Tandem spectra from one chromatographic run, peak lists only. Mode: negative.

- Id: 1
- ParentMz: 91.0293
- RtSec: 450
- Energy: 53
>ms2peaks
	(53.6276 149)
	(91.0292 999)

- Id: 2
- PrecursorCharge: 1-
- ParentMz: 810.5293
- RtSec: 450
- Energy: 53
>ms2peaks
	(78.9594 999)
	(91.9762 107)
	(92.1013 48)
	(152.9971 69)
	(219.8071 62)
	(283.2635 253)
	(810.5366 237)

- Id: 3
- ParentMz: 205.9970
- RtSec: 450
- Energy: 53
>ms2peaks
	(79.9578 999)
	(91.0197 109)
	(132.0229 54)
	(166.0011 209)
	(167.0513 46)
	(195.0459 188)

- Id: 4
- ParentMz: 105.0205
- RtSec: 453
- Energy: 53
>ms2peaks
	(59.0137 154)
	(72.9933 380)
	(75.0088 259)
	(91.9735 50)
	(105.0204 999)

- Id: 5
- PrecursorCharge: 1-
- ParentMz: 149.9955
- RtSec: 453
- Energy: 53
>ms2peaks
	(54.2539 403)
	(58.8421 404)
	(59.8257 412)
	(75.7150 412)
	(85.4537 527)
	(106.0061 728)
	(106.2249 499)
	(109.7330 491)
	(122.0012 507)
	(149.9956 999)

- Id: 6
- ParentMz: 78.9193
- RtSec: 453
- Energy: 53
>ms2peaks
	(78.9193 999)

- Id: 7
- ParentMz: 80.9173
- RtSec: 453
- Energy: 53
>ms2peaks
	(80.9173 999)

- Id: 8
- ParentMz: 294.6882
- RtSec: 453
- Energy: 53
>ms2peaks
	(78.9192 999)
	(80.9173 508)
	(91.9760 35)
	(111.0480 23)
	(150.0401 26)
	(294.6882 266)

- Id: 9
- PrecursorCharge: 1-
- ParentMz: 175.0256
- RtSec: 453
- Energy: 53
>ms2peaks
	(57.2225 319)
	(68.1967 264)
	(68.2394 248)
	(76.7591 323)
	(87.0094 999)
	(111.7615 305)
	(159.5812 288)
	(162.2613 315)
	(162.8817 303)

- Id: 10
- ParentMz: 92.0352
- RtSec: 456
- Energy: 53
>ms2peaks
	(65.1415 84)
	(67.7286 87)
	(75.8052 66)
	(92.0354 999)

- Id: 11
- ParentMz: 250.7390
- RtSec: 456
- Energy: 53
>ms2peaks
	(66.9229 43)
	(78.9193 943)
	(80.9173 999)
	(91.9723 76)
	(127.0429 48)
	(131.9037 62)
	(250.7393 425)

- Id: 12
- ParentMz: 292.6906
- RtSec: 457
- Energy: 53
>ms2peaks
	(78.9192 999)
	(80.9172 55)
	(292.6912 243)

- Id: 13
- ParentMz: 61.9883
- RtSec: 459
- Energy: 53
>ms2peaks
	(61.9883 999)

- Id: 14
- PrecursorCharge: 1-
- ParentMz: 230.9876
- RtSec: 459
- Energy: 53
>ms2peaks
	(54.0168 29)
	(78.9192 999)
	(91.9735 33)
	(117.8828 34)
	(127.8891 35)
	(151.0411 46)
	(180.8396 36)

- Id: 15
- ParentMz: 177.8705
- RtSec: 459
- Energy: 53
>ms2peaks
	(63.5941 87)
	(75.6918 83)
	(78.9193 999)
	(80.9174 910)
	(85.4721 93)
	(102.1080 85)
	(115.3322 88)

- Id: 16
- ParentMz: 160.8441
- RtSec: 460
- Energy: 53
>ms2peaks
	(78.9193 878)
	(80.9173 999)
	(91.9746 70)
	(160.8439 111)

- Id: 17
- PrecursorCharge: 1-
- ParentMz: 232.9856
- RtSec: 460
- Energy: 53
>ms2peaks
	(51.7537 57)
	(61.9195 53)
	(76.4139 60)
	(80.9172 999)
	(84.1514 63)
	(91.9764 64)
	(181.3918 65)
	(201.4324 73)

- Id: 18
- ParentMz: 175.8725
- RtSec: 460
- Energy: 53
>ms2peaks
	(78.9192 999)
	(92.1374 70)
	(110.1489 87)

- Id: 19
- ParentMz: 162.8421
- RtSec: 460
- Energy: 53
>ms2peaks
	(75.2522 38)
	(77.7473 38)
	(80.9172 999)
	(125.9006 43)
	(138.6726 51)
	(142.7309 44)
	(150.7634 49)
	(162.8412 47)

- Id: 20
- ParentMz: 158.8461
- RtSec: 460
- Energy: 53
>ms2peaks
	(78.9192 999)
	(82.9533 33)
	(97.9024 34)
	(142.6091 40)

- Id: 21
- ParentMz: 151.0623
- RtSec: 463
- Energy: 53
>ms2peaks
	(59.0136 914)
	(71.0140 999)
	(80.9764 474)
	(91.9762 934)
	(101.0258 668)
	(128.0636 468)

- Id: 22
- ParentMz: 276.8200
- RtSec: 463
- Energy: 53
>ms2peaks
	(78.9192 372)
	(80.9174 999)
	(91.9770 183)
	(217.0702 217)

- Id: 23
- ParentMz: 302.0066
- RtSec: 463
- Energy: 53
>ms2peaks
	(78.9192 81)
	(80.9172 999)
	(91.9731 90)
	(176.2287 48)
	(236.1593 47)

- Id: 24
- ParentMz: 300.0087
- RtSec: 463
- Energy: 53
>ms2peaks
	(56.0555 49)
	(58.9709 45)
	(74.0523 48)
	(78.9192 999)
	(80.9172 149)
	(91.9765 71)
	(104.9033 46)
	(141.1524 47)

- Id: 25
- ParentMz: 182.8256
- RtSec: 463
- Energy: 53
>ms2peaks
	(78.9193 971)
	(80.9173 999)
	(88.0811 44)
	(91.9732 75)
	(91.9785 66)
	(115.9847 39)
	(138.9678 51)
	(182.8259 439)

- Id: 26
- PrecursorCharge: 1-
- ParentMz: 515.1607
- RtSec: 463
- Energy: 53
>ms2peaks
	(78.9594 999)
	(80.9172 117)
	(89.0330 39)
	(91.9757 93)
	(96.9704 37)
	(152.9969 254)
	(218.0339 36)
	(285.9427 38)
	(433.2356 146)

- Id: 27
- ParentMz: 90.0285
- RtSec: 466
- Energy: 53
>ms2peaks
	(51.8876 33)
	(52.5870 33)
	(56.6056 33)
	(59.7883 36)
	(61.4936 39)
	(69.3439 42)
	(90.0286 999)

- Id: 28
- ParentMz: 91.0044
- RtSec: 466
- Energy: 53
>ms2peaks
	(63.1157 999)
	(68.9361 925)

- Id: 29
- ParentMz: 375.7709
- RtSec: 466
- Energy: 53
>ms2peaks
	(179.8685 33)
	(276.8197 26)
	(294.6545 32)
	(294.6886 961)
	(296.6864 999)
	(296.7206 38)

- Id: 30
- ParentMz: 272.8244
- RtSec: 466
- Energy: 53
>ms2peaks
	(51.8966 335)
	(70.0760 388)
	(78.9193 999)
	(113.0749 447)

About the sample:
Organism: Rattus norvegicus
Instrument: Thermo Q Exactive Orbitrap
Material: serum
Time: 3 weeks treatment
Treatment: vehicle (saline)
Health: control (group housed)
Sample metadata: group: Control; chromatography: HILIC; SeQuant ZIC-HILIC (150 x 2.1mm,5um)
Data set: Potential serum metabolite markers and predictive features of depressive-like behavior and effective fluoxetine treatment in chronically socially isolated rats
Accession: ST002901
